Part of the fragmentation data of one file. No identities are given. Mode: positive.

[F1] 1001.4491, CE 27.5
{420.2014, 999}
{582.2542, 125}

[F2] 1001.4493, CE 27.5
{420.2015, 999}
{582.2545, 293}

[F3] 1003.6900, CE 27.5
{513.3394, 999}

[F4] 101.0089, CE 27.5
{56.0504, 562}
{56.9656, 999}
{60.9586, 114}
{70.0132, 114}
{74.0246, 220}
{74.0607, 116}
{79.0185, 457}
{83.0154, 260}
{84.0450, 103}
{84.0815, 829}
{84.9008, 96}
{101.0088, 672}

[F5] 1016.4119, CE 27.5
{246.1488, 32}
{320.1855, 72}
{344.1852, 63}
{418.2221, 999}

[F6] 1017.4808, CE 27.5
{111.0807, 37}
{182.1176, 63}
{308.1854, 78}
{418.2223, 89}
{436.2333, 999}
{582.2542, 78}

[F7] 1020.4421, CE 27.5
{246.1492, 32}
{320.1858, 68}
{344.1861, 56}
{418.2223, 999}

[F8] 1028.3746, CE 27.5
{303.0497, 124}
{320.1856, 64}
{344.1854, 43}
{418.2222, 999}

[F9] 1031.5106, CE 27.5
{120.0810, 31}
{162.1278, 66}
{204.1383, 184}
{232.1695, 74}
{260.1645, 204}
{265.0706, 68}
{278.1750, 108}
{516.2590, 999}

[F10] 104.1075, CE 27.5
{58.0660, 32}
{60.0816, 349}
{104.1074, 999}

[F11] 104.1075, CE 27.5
{58.0660, 33}
{60.0817, 370}
{104.1075, 999}

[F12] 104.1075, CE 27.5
{58.0659, 32}
{60.0816, 363}
{87.0446, 19}
{104.1074, 999}

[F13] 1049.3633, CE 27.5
{79.0532, 61}
{103.0527, 115}
{105.0683, 449}
{105.0761, 76}
{115.0524, 120}
{118.0394, 56}
{131.0470, 50}
{133.0626, 394}
{161.0573, 534}
{191.0704, 102}
{193.0860, 97}
{205.0472, 414}
{207.0654, 94}
{215.0679, 49}
{232.0707, 106}
{471.1631, 195}
{989.3408, 882}
{1049.3621, 999}

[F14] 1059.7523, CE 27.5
{541.3710, 999}

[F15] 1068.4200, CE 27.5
{149.0575, 65}
{308.1254, 62}
{309.1333, 74}
{326.1358, 93}
{395.1110, 31}
{410.1340, 97}
{436.1722, 59}
{454.1837, 999}
{637.2252, 772}

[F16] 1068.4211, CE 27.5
{149.0573, 33}
{284.1256, 41}
{308.1257, 40}
{309.1334, 58}
{326.1361, 35}
{436.1745, 44}
{454.1836, 999}
{637.2228, 59}

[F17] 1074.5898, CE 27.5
{79.0550, 45}
{81.0706, 157}
{83.0862, 52}
{91.0548, 32}
{93.0705, 43}
{95.0861, 127}
{109.1016, 50}
{337.2737, 999}
{478.2932, 56}

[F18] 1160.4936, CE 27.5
{246.1487, 31}
{320.1855, 71}
{344.1854, 53}
{418.2220, 999}

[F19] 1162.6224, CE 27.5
{138.1278, 74}
{275.1277, 64}
{388.2116, 999}
{775.4158, 507}

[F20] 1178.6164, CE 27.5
{96.0812, 38}
{138.1277, 99}
{275.1275, 76}
{388.2114, 999}
{404.2064, 85}
{775.4150, 855}
{776.4172, 31}

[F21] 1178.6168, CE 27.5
{96.0812, 42}
{138.1277, 107}
{275.1274, 80}
{388.2113, 999}
{404.2063, 77}
{775.4147, 765}

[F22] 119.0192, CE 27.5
{82.9984, 32}
{91.0548, 72}
{101.0088, 362}
{108.9615, 30}
{119.0192, 999}

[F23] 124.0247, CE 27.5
{82.9984, 36}
{101.0089, 370}
{119.0193, 999}
{120.0200, 39}

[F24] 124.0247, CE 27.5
{82.9984, 43}
{101.0088, 435}
{119.0192, 999}
{120.0200, 41}

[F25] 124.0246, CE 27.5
{82.9984, 32}
{101.0088, 358}
{119.0192, 999}
{120.0199, 49}

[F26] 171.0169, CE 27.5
{79.3740, 683}
{125.0905, 758}
{136.1241, 691}
{171.0168, 999}

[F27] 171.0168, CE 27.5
{96.0686, 999}
{124.0876, 808}
{125.0908, 565}

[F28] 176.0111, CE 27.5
{98.9759, 43}
{132.0212, 999}
{176.0110, 273}

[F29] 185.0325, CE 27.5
{69.9533, 999}
{76.0005, 301}
{140.0020, 323}
{159.1030, 303}
{185.0329, 379}

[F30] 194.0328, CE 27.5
{55.2822, 440}
{71.2005, 489}
{71.5307, 480}
{73.3162, 412}
{78.8461, 460}
{87.5717, 449}
{96.1725, 555}
{157.7116, 465}
{186.6432, 489}
{194.0330, 999}

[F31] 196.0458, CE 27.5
{56.9657, 294}
{58.9987, 131}
{77.0091, 43}
{82.0144, 129}
{100.0248, 264}
{118.0352, 123}
{127.0239, 112}
{145.0346, 978}
{150.0396, 50}
{155.0015, 61}
{163.0452, 571}
{168.0507, 999}
{173.0122, 193}
{173.0292, 53}
{186.0612, 402}
{191.0226, 154}
{191.0399, 369}
{196.0454, 199}

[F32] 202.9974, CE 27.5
{82.0145, 508}
{100.0248, 999}
{101.0088, 63}
{118.0352, 264}
{119.0192, 225}
{120.0200, 71}
{137.0297, 66}
{143.0360, 36}
{161.0297, 41}
{179.0400, 54}
{179.9812, 447}
{180.0412, 37}
{197.9918, 829}

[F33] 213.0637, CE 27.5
{62.0923, 176}
{70.0661, 945}
{110.0715, 312}
{178.9117, 162}
{196.0482, 999}

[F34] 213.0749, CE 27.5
{52.3999, 189}
{59.8614, 184}
{76.5235, 217}
{77.3080, 176}
{177.6753, 196}
{196.0480, 999}
{210.7930, 207}
{213.0747, 778}

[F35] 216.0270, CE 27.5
{52.5088, 387}
{52.9704, 373}
{55.3598, 353}
{63.7770, 423}
{64.9169, 458}
{69.5901, 805}
{69.5940, 999}
{98.7192, 332}
{159.3594, 433}

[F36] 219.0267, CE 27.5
{72.0816, 310}
{84.0813, 999}
{130.0869, 265}
{219.0261, 741}

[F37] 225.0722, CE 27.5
{98.9759, 46}
{101.0088, 563}
{119.0192, 999}
{124.0247, 58}
{137.0295, 173}
{142.0350, 547}
{158.9989, 90}
{160.0459, 132}
{161.0296, 280}
{177.0096, 513}
{178.0108, 62}
{179.0401, 342}
{184.0459, 50}
{201.0093, 63}
{202.0562, 50}
{217.0412, 84}
{219.0201, 492}
{220.0215, 104}

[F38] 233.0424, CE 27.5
{56.9657, 157}
{98.9754, 48}
{100.9909, 47}
{101.0088, 315}
{111.0438, 40}
{119.0192, 999}
{137.0296, 251}
{145.0348, 70}
{161.0296, 78}
{163.0442, 49}
{173.0802, 43}
{187.0457, 63}
{190.9849, 50}
{191.0392, 54}
{205.0558, 63}
{208.9968, 78}
{215.0400, 414}
{217.1075, 67}

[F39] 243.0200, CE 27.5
{98.9758, 120}
{101.0088, 201}
{116.9862, 73}
{119.0191, 444}
{134.9978, 42}
{137.0295, 66}
{140.9880, 31}
{158.9988, 123}
{177.0094, 876}
{178.0105, 42}
{182.9979, 31}
{201.0092, 96}
{217.0407, 131}
{219.0199, 999}
{220.0211, 77}
{225.0085, 89}
{243.0197, 467}

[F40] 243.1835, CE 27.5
{60.0817, 36}
{104.1074, 999}

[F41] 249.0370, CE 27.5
{70.0657, 449}
{72.0814, 394}
{74.0608, 312}
{83.1158, 250}
{146.0812, 579}
{162.8815, 263}
{202.9134, 253}
{217.1292, 395}
{249.0370, 999}

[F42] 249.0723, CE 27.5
{82.0145, 350}
{100.0248, 603}
{118.0353, 171}
{129.0399, 371}
{131.0555, 77}
{141.0398, 93}
{147.0503, 170}
{157.0347, 427}
{159.0505, 91}
{175.0452, 662}
{180.0505, 176}
{182.0664, 313}
{193.0557, 94}
{198.0612, 999}
{200.0771, 158}
{216.0718, 269}
{226.0560, 309}
{244.0668, 281}

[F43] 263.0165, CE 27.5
{88.0383, 99}
{91.9850, 91}
{119.0191, 221}
{143.0192, 248}
{155.0192, 105}
{161.0293, 605}
{168.0507, 115}
{173.0291, 112}
{191.0407, 148}
{195.2003, 97}
{203.0405, 191}
{263.0168, 999}

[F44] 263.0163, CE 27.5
{60.0454, 46}
{70.0658, 131}
{85.0290, 61}
{101.0089, 251}
{113.0086, 72}
{119.0192, 349}
{121.0165, 47}
{131.0193, 207}
{143.0189, 595}
{145.0344, 118}
{155.0189, 131}
{161.0296, 999}
{168.0506, 121}
{173.0296, 306}
{185.0298, 47}
{191.0402, 190}
{203.0403, 280}
{263.0175, 303}

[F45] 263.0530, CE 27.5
{82.9987, 36}
{101.0089, 319}
{113.0087, 93}
{119.0192, 249}
{131.0190, 173}
{143.0190, 680}
{155.0190, 176}
{161.0296, 999}
{162.0318, 33}
{173.0297, 344}
{185.0302, 57}
{191.0405, 168}
{203.0403, 251}
{221.0513, 50}

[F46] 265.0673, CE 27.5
{81.0454, 117}
{100.0250, 67}
{122.0716, 999}
{144.0479, 253}
{145.0347, 145}
{147.0503, 46}
{163.0274, 74}
{163.0454, 60}
{168.0507, 106}
{170.0663, 61}
{180.0506, 49}
{191.0406, 41}
{196.0455, 45}
{214.0562, 89}
{219.0187, 50}
{224.0404, 67}
{242.0514, 174}
{261.0306, 145}

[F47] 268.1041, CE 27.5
{136.0618, 999}
{268.1041, 70}

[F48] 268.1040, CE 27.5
{136.0618, 999}
{268.1038, 88}

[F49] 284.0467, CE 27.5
{98.9758, 88}
{116.9863, 53}
{119.0192, 72}
{152.0567, 460}
{177.0096, 106}
{219.0200, 157}
{243.0195, 92}
{260.9988, 36}
{261.0305, 999}
{262.0318, 75}
{279.0062, 55}
{284.0470, 33}

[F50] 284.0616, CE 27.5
{69.0344, 175}
{101.0089, 460}
{119.0192, 954}
{137.0295, 162}
{145.0345, 143}
{152.0570, 59}
{168.0508, 56}
{169.0347, 82}
{171.0503, 156}
{173.0298, 108}
{187.0462, 89}
{191.0401, 62}
{197.0295, 196}
{215.0401, 999}
{233.0506, 512}
{242.0507, 114}
{243.0344, 116}
{261.0455, 246}

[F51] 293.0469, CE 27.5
{158.9984, 37}
{177.0095, 270}
{203.0250, 180}
{219.0201, 96}
{229.0040, 99}
{247.0149, 999}
{248.0161, 86}
{270.0309, 72}

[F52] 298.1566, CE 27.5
{72.0452, 88}
{98.9758, 106}
{116.9862, 61}
{223.1116, 92}
{224.1193, 47}
{225.0910, 77}
{240.1143, 198}
{252.1141, 63}
{255.1378, 227}
{265.1220, 57}
{266.1302, 55}
{267.1016, 128}
{268.1092, 446}
{274.9749, 76}
{280.2633, 119}
{283.1327, 588}
{292.9856, 48}
{298.1561, 999}

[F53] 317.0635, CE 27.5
{56.9657, 369}
{98.9758, 905}
{116.9863, 384}
{129.0398, 198}
{145.0347, 156}
{157.0347, 165}
{172.9434, 331}
{175.0452, 436}
{190.9536, 182}
{228.9691, 163}
{270.9801, 999}
{271.0668, 490}
{274.9749, 590}
{288.9904, 935}
{289.0789, 328}
{292.9839, 260}
{299.0626, 176}
{302.9966, 154}

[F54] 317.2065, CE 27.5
{62.9826, 49}
{136.1123, 10}
{317.2063, 999}

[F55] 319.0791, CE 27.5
{56.9657, 484}
{98.9761, 141}
{101.0090, 186}
{108.1419, 92}
{119.0193, 195}
{136.9910, 130}
{155.0017, 274}
{173.0126, 391}
{191.0230, 282}
{201.0428, 121}
{217.0029, 194}
{224.9654, 99}
{235.0129, 335}
{247.0470, 108}
{259.0128, 309}
{274.1105, 117}
{277.0230, 115}
{319.0757, 999}

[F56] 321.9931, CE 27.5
{98.9758, 66}
{177.0095, 78}
{201.0095, 90}
{219.0201, 999}
{220.0212, 104}
{242.0359, 42}
{256.9677, 74}
{258.9973, 35}
{298.9770, 420}
{299.9780, 47}
{321.9930, 48}

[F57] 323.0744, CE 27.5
{82.9987, 10}
{94.9302, 112}
{112.8961, 196}
{114.8935, 114}
{116.8912, 13}
{143.0187, 79}
{144.0209, 10}
{155.0187, 17}
{161.0296, 93}
{162.0301, 9}
{173.0296, 33}
{203.0399, 58}
{206.8856, 23}
{233.0517, 16}
{248.8966, 214}
{263.0610, 11}
{323.0738, 999}

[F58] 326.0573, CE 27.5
{98.9847, 156}
{177.0095, 111}
{217.9907, 89}
{219.0199, 185}
{220.0214, 71}
{236.0007, 89}
{241.9902, 140}
{243.0199, 136}
{260.0010, 332}
{260.9991, 129}
{261.0303, 999}
{262.0319, 324}
{263.0290, 65}
{278.0114, 125}
{284.0010, 948}
{284.9979, 438}
{302.0116, 979}
{303.0089, 457}

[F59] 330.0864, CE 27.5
{56.9657, 999}
{98.9848, 96}
{136.9910, 122}
{143.0017, 84}
{155.0016, 403}
{160.0646, 91}
{173.0123, 439}
{188.0596, 80}
{189.0071, 162}
{191.0227, 195}
{206.0701, 241}
{207.0179, 127}
{224.0805, 199}
{235.0152, 154}
{268.0857, 227}
{286.0962, 590}
{304.1064, 75}
{330.0871, 164}

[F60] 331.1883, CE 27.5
{57.0708, 22}
{60.0453, 38}
{67.0551, 18}
{72.0452, 99}
{72.0817, 30}
{81.0706, 16}
{98.9847, 485}
{101.0602, 17}
{146.0602, 19}
{147.0647, 21}
{156.1750, 17}
{174.9924, 22}
{176.9897, 42}
{184.0695, 17}
{268.3006, 37}
{296.2595, 19}
{314.2685, 41}
{331.1881, 999}

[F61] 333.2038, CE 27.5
{60.0452, 7}
{69.9737, 10}
{69.9769, 6}
{88.0764, 10}
{98.9847, 12}
{235.1301, 7}
{242.2509, 5}
{315.1938, 7}
{333.2036, 999}

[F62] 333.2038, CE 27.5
{60.0451, 11}
{67.0552, 7}
{69.0707, 5}
{72.0452, 61}
{73.0485, 13}
{88.0765, 5}
{98.9846, 23}
{221.1145, 9}
{235.1302, 11}
{251.1271, 10}
{269.2675, 10}
{297.2614, 14}
{315.2404, 5}
{315.2716, 31}
{333.2035, 999}

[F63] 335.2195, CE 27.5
{67.0550, 9}
{95.0861, 6}
{335.2193, 999}

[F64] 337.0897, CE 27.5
{56.9657, 45}
{98.9759, 95}
{110.9756, 24}
{116.9862, 26}
{128.9861, 23}
{158.9968, 28}
{172.9429, 20}
{190.9539, 19}
{217.0387, 29}
{219.0194, 28}
{229.0383, 19}
{235.0484, 52}
{241.0164, 30}
{242.9857, 33}
{260.9951, 23}
{295.0702, 44}
{332.9813, 28}
{337.0893, 999}

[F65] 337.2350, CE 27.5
{52.9004, 5}
{69.1741, 20}
{319.2235, 11}
{337.2349, 999}

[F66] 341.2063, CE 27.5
{55.0550, 12}
{57.0344, 8}
{57.0706, 11}
{67.0549, 17}
{69.0707, 16}
{70.0740, 9}
{81.0704, 12}
{83.0857, 12}
{84.0898, 7}
{95.0859, 17}
{283.2630, 18}
{341.2061, 999}

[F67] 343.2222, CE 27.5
{57.0706, 9}
{62.9826, 59}
{85.0292, 15}
{240.2321, 30}
{313.0699, 12}
{343.2220, 999}

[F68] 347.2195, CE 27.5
{56.0502, 8}
{57.0706, 10}
{74.0610, 5}
{88.0763, 30}
{104.9927, 7}
{249.1466, 16}
{258.8445, 5}
{265.1416, 7}
{298.3106, 12}
{299.3136, 14}
{347.2193, 999}

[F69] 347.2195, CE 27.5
{67.0549, 18}
{69.0706, 13}
{74.0609, 11}
{81.0707, 15}
{86.0969, 29}
{88.0762, 17}
{113.0002, 13}
{202.9501, 13}
{347.2194, 999}

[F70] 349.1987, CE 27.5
{137.0572, 13}
{261.1460, 13}
{349.1984, 999}

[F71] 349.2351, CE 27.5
{55.0550, 5}
{67.0550, 6}
{81.0706, 12}
{91.0552, 6}
{93.0706, 7}
{95.0863, 11}
{105.0707, 5}
{107.0858, 7}
{109.1014, 6}
{119.0857, 7}
{123.0809, 6}
{131.0864, 5}
{149.1336, 5}
{191.1419, 6}
{232.7959, 5}
{319.0836, 5}
{349.2350, 999}

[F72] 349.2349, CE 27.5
{69.6836, 12}
{89.0603, 6}
{214.1242, 5}
{349.2348, 999}

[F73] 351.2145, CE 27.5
{67.0549, 8}
{69.0340, 7}
{71.0863, 5}
{79.0549, 8}
{81.0704, 17}
{83.0499, 5}
{93.0703, 10}
{95.0863, 9}
{105.0702, 13}
{107.0857, 6}
{119.0857, 8}
{135.0436, 12}
{145.1010, 6}
{147.1172, 7}
{149.0237, 19}
{303.0667, 5}
{323.0912, 7}
{351.2142, 999}

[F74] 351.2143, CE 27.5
{67.0550, 6}
{81.0706, 8}
{91.0548, 6}
{93.0704, 8}
{131.0866, 5}
{143.9399, 5}
{166.1897, 5}
{231.8310, 5}
{250.0941, 7}
{288.2781, 5}
{333.2083, 6}
{351.2141, 999}

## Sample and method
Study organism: Stemona japonica
Mass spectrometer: Q Exactive
Project: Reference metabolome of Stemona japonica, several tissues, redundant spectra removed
